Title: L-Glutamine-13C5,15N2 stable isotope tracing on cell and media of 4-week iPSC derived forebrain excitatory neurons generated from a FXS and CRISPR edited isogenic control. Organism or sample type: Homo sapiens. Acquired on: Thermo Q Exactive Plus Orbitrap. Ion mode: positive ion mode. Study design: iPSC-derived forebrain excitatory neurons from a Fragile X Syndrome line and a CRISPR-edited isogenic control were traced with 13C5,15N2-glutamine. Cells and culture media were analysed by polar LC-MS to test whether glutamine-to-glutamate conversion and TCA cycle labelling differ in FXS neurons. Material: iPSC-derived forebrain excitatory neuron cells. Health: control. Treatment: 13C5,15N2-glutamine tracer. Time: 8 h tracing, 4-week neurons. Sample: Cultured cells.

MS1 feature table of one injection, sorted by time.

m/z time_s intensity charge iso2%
624.300 761 7.3e4 - -
375.138 761 7.1e4 - -
191.180 761 6.6e4 - -
170.093 761 5.8e4 - -
179.118 761 4.8e4 - -
309.227 761 4.3e4 - -
235.080 762 6.2e4 - -
128.144 762 5.3e4 - -
252.049 762 5.1e4 - -
170.081 762 5.0e4 - -
279.101 762 4.7e4 - -
233.124 764 1.6e5 - -
85.040 764 6.5e4 - -
74.099 764 6.3e4 - -
129.139 764 6.3e4 - -
182.024 764 5.5e4 - -
143.118 764 5.3e4 - -
157.989 764 4.4e4 - -
315.039 765 8.3e4 - -
247.043 765 8.1e4 - -
111.075 765 5.2e4 - -
220.925 765 5.2e4 - -
231.069 768 3.0e5 - -
374.903 768 5.2e4 - -
223.169 768 4.8e4 - -
272.186 768 4.4e4 - -
168.946 768 4.2e4 - -
74.098 770 1.9e5 - -
249.067 770 1.8e5 - -
302.196 770 5.9e4 - -
168.069 770 4.8e4 - -
232.118 770 4.2e4 - -
111.044 770 4.1e4 - -
70.066 771 4.3e5 - -
164.930 771 6.4e4 - -
126.128 771 5.6e4 - -
400.244 771 5.3e4 - -
78.956 771 5.1e4 - -
173.092 771 4.9e4 - -
150.027 771 4.6e4 - -
234.918 771 4.2e4 - -
203.956 771 4.1e4 - -
182.118 771 3.9e4 - -
186.124 772 6.1e4 - -
87.100 772 6.0e4 - -
197.009 772 6.0e4 - -
202.922 772 5.1e4 - -
226.936 772 4.1e4 - -
320.218 774 4.7e4 - -
135.067 774 4.5e4 - -
170.097 774 4.3e4 - -
221.074 774 3.6e4 - -
127.087 775 7.6e5 - -
165.071 775 7.1e4 - -
453.343 775 6.6e4 - -
150.066 775 5.7e4 - -
88.096 775 5.7e4 - -
173.165 775 5.7e4 - -
205.086 775 5.5e4 - -
132.077 775 5.5e4 - -
212.212 775 5.5e4 - -
212.165 775 5.4e4 - -
259.063 777 7.7e4 - -
365.175 777 6.4e4 - -
181.097 777 5.9e4 - -
134.074 777 4.0e4 - -
149.096 777 3.9e4 - -
70.066 778 5.2e5 - -
175.125 778 3.7e5 - -
388.202 778 7.7e4 - -
117.091 778 4.6e4 - -
192.175 778 3.2e4 - -
175.143 780 1.5e5 - -
114.103 780 1.2e5 - -
177.119 780 1.2e5 - -
180.136 780 9.9e4 - -
175.087 780 7.2e4 - -
317.060 780 5.4e4 - -
183.113 780 5.0e4 - -
343.045 781 7.5e4 - -
200.128 781 5.3e4 - -
181.134 781 4.6e4 - -
175.129 782 2.5e5 - -
175.106 782 2.0e5 - -
276.074 782 1.2e5 - -
159.096 782 9.2e4 - -
131.129 782 6.9e4 - -
183.102 782 5.1e4 - -
114.094 782 4.2e4 - -
238.115 784 4.6e5 1 17
179.090 784 3.4e5 - -
254.092 784 1.5e5 - -
371.200 784 1.2e5 - -
391.052 784 6.4e4 - -
365.188 784 6.2e4 - -
110.097 784 5.9e4 - -
209.154 784 5.5e4 - -
164.107 784 5.0e4 - -
206.190 784 4.5e4 - -
127.087 785 7.2e5 - -
